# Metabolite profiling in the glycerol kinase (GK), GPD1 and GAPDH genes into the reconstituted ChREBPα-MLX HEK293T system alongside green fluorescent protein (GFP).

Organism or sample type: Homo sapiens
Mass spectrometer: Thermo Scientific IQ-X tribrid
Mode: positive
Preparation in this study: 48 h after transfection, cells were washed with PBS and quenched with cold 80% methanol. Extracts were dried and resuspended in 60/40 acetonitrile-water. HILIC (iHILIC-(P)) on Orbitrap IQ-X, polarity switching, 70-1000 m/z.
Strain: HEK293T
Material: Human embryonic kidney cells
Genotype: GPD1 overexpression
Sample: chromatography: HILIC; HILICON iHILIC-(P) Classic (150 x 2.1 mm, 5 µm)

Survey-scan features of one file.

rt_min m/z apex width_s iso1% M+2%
1.81 267.122 3.2e5 28 - -
1.81 190.053 3.1e5 6 - -
1.81 232.155 2.9e5 6 - -
1.81 217.155 2.7e5 10 - -
1.81 514.288 2.3e5 6 - -
1.81 99.081 1.8e5 19 - -
1.81 153.128 1.6e5 15 - -
1.81 119.086 1.6e5 19 - -
1.81 446.260 1.5e5 6 - -
1.81 111.044 1.4e5 26 - -
1.81 406.245 1.4e5 6 - -
1.81 93.070 1.4e5 22 - -
1.81 113.096 1.3e5 10 - -
1.81 161.096 1.3e5 15 - -
1.81 339.121 1.2e5 6 - -
1.81 172.153 1.1e5 138 - -
1.81 137.133 9.4e4 10 - -
1.83 121.101 7.3e5 18 - -
1.83 95.086 6.9e5 12 - -
1.83 180.102 6.7e5 6 - -
1.83 287.149 6.5e5 9 - -
1.83 259.154 5.8e5 9 - -
1.83 201.112 5.7e5 7 - -
1.83 466.330 4.6e5 6 - -
1.83 101.060 4.0e5 13 - -
1.83 185.117 3.8e5 13 - -
1.83 331.176 3.0e5 6 - -
1.83 198.149 2.8e5 6 - -
1.83 127.075 2.8e5 10 - -
1.83 151.075 2.6e5 16 - -
1.83 362.218 2.6e5 12 - -
1.83 173.117 2.6e5 9 - -
1.83 187.097 2.6e5 13 - -
1.83 275.149 2.6e5 6 - -
1.83 332.164 2.4e5 7 - -
1.83 246.134 2.1e5 25 - -
1.83 289.201 2.1e5 7 - -
1.83 231.159 2.1e5 6 - -
1.83 385.245 1.9e5 9 - -
1.83 252.144 1.9e5 6 - -
1.83 317.196 1.8e5 9 - -
1.83 228.123 1.8e5 7 - -
1.83 369.132 1.7e5 6 - -
1.83 199.133 1.5e5 16 - -
1.83 237.124 1.5e5 7 - -
1.83 334.223 1.4e5 9 - -
1.83 224.128 1.3e5 6 - -
1.83 303.181 1.2e5 16 - -
1.83 318.155 1.1e5 7 - -
1.83 81.070 8.7e4 7 - -
1.86 464.314 6.6e5 6 - -
1.86 167.070 3.1e5 9 - -
1.86 526.294 2.9e5 6 - -
1.86 334.187 2.8e5 15 - -
1.86 202.108 2.7e5 7 - -
1.86 158.081 2.2e5 6 - -
1.86 127.056 2.2e5 6 - -
1.86 314.208 2.2e5 12 - -
1.86 325.105 2.2e5 6 - -
1.86 285.133 2.1e5 29 - -
1.86 353.158 1.8e5 16 - -
1.86 689.560 1.7e5 6 - -
1.86 345.191 1.7e5 12 - -
1.86 97.101 1.5e5 9 - -
1.86 295.166 1.2e5 7 - -
1.86 173.081 1.0e5 9 - -
1.86 214.144 7.5e4 6 - -
1.86 218.103 6.6e4 7 - -
1.88 675.545 6.2e5 6 43 -
1.88 225.149 5.4e5 19 14 -
1.88 207.138 4.8e5 18 - -
1.88 117.091 4.1e5 6 - -
1.88 261.170 4.0e5 6 - -
1.88 268.176 3.8e5 6 - -
1.88 259.170 3.1e5 7 - -
1.88 402.234 2.9e5 6 - -
1.88 564.361 2.7e5 6 - -
1.88 281.096 2.2e5 6 - -
1.88 278.197 1.8e5 7 - -
1.88 232.118 1.8e5 13 - -
1.88 143.107 1.2e5 29 - -
1.88 274.176 1.0e5 10 - -
1.88 271.118 9.8e4 7 - -
1.88 268.118 8.0e4 6 - -
1.88 339.143 6.7e4 6 - -
1.91 432.281 7.1e5 6 - -
1.91 476.308 4.2e5 6 - -
1.91 223.154 4.0e5 6 - -
1.91 163.112 3.5e5 9 - -
1.91 302.171 3.3e5 7 - -
1.91 276.145 3.0e5 12 - -
1.91 156.138 2.8e5 6 - -
1.91 213.124 1.6e5 9 - -
1.91 171.065 1.6e5 6 - -
1.91 131.070 1.6e5 18 - -
1.91 360.193 1.6e5 16 - -
1.91 200.128 1.2e5 7 - -
1.91 303.217 8.4e4 6 - -
1.91 240.123 5.3e4 9 - -
1.93 203.139 6.5e5 9 8 -
